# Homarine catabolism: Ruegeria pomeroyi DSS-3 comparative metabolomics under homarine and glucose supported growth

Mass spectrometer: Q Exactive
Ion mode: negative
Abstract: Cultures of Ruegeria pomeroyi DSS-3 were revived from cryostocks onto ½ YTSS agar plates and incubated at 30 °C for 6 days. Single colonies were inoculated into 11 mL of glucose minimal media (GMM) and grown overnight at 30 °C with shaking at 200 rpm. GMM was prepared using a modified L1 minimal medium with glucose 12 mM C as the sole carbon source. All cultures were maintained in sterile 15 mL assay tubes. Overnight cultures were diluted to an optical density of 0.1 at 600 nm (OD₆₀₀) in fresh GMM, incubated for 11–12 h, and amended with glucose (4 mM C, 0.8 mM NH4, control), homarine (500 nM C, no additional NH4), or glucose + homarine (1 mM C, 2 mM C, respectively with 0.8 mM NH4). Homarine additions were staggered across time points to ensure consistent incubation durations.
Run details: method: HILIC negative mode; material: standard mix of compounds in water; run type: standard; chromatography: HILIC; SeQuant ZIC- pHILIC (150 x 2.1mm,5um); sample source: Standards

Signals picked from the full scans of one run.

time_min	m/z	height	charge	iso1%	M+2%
0.08	116.927	3.7e7	-	-	-
0.08	61.987	2.4e7	-	-	-
0.08	68.013	1.1e7	-	-	-
0.08	98.024	4.5e6	-	-	-
0.08	85.998	3.4e6	-	-	-
0.08	108.019	3.4e6	-	-	-
0.08	86.024	3.0e6	-	-	-
0.08	82.029	2.9e6	-	-	-
0.08	96.008	2.3e6	-	-	-
0.08	131.035	2.0e6	-	-	-
0.08	99.925	1.9e6	-	-	-
0.08	72.992	1.6e6	-	-	-
0.08	74.024	1.5e6	-	-	-
0.08	96.959	1.4e6	-	-	-
0.08	114.019	1.2e6	-	-	-
0.08	100.003	1.0e6	-	-	-
0.08	72.008	9.1e5	-	-	-
0.08	94.992	9.1e5	-	-	-
0.08	100.039	7.3e5	-	-	-
0.08	154.061	6.4e5	-	-	-
0.08	71.013	6.3e5	-	-	-
0.08	88.003	6.1e5	-	-	-
0.08	112.003	5.5e5	-	-	-
0.08	87.008	5.3e5	-	-	-
0.08	87.019	5.0e5	-	-	-
0.08	124.015	3.8e5	-	-	-
0.09	114.935	5.2e5	-	-	-
0.13	255.233	1.3e8	1	17	1
0.13	281.249	4.3e6	1	22	-
0.13	135.944	2.6e6	-	-	-
0.13	311.169	1.2e6	-	-	-
0.13	137.940	1.2e6	-	-	-
0.13	325.184	9.6e5	-	-	-
0.13	241.217	5.3e5	-	-	-
0.13	227.201	5.0e5	-	-	-
0.13	339.200	4.7e5	-	-	-
0.13	297.153	3.8e5	-	-	-
0.14	283.264	1.8e8	1	20	2
0.14	61.995	4.9e6	-	-	-
0.14	311.296	1.9e6	-	-	-
0.14	80.964	1.5e6	-	-	-
0.14	269.249	1.4e6	-	-	-
0.14	82.040	7.3e5	-	-	-
0.14	85.040	7.2e5	-	-	-
0.14	99.055	6.8e5	-	-	-
0.14	73.028	4.1e5	-	-	-
0.14	112.998	3.8e5	-	-	-
0.14	157.015	3.8e5	-	-	-
0.16	75.008	2.4e6	-	-	-
0.19	117.018	5.4e5	-	-	-
0.23	132.056	5.0e5	-	-	-
0.23	66.009	4.4e5	-	-	-
0.24	194.905	4.0e5	-	-	-
0.39	61.987	2.2e6	-	-	-
0.51	80.964	6.2e5	-	-	-
0.87	61.987	1.7e6	-	-	-
0.96	61.987	1.7e6	-	-	-
1.20	61.987	1.7e6	-	-	-
1.20	83.024	1.0e6	-	-	-
1.30	83.024	1.2e6	-	-	-
1.30	298.943	7.5e5	-	-	-
1.30	132.056	4.7e5	-	-	-
1.31	61.987	1.8e6	-	-	-
1.44	61.987	1.7e6	-	-	-
1.52	157.122	6.3e5	1	11	-
1.65	165.040	8.5e5	1	5	10
1.70	135.008	7.2e6	1	8	1
1.72	181.050	5.5e6	1	11	1
1.72	91.018	4.8e5	-	-	-
1.73	61.987	1.9e6	-	-	-
1.83	107.035	7.1e5	-	-	-
1.83	132.056	4.7e5	-	-	-
1.86	514.284	1.2e7	1	29	4
1.86	68.994	2.4e6	-	-	-
1.87	112.984	1.6e7	1	2	-
1.87	200.962	7.1e5	-	-	-
1.89	61.987	1.8e6	-	-	-
1.92	106.040	4.9e6	1	5	-
1.92	82.040	5.3e5	-	-	-
1.92	65.013	5.2e5	-	-	-
1.92	92.024	4.5e5	-	-	-
1.92	145.051	4.2e5	-	-	-
1.93	81.045	1.5e6	-	-	-
1.98	115.075	3.9e5	-	-	-
2.01	83.024	1.1e6	-	-	-
2.06	132.056	4.8e5	-	-	-
2.09	196.028	8.4e5	-	-	-
2.09	83.024	8.4e5	-	-	-
2.12	61.987	1.7e6	-	-	-
2.12	116.927	1.1e6	-	-	-
2.20	237.124	7.4e5	1	12	-
2.22	91.021	1.7e6	-	-	-
2.22	101.060	6.0e5	-	-	-
2.24	152.996	4.8e5	-	-	-
2.24	202.072	4.8e5	-	-	-
2.27	166.053	1.2e6	-	-	-
2.27	156.029	4.2e5	-	-	-
2.30	144.066	1.7e7	1	7	1
2.30	61.987	1.7e6	-	-	-
2.30	74.024	5.2e5	-	-	-
